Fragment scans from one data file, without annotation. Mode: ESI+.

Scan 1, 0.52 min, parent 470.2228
>20% at m/z 115.0753.
5-20% at m/z 69.0700, 97.0649, 141.0901, 141.8427, 221.0779, 248.1676.
<5% at m/z 59.9355, 312.1164.

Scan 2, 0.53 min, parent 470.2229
>20% at m/z 115.0754, 159.1019.
5-20% at m/z 92.9681, 172.8522, 262.9832, 304.2543, 447.3608.

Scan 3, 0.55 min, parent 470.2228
>20% at m/z 63.9587, 69.0700, 71.8827, 88.0554, 97.0649, 115.0755, 174.9676, 198.9971, 274.1480.
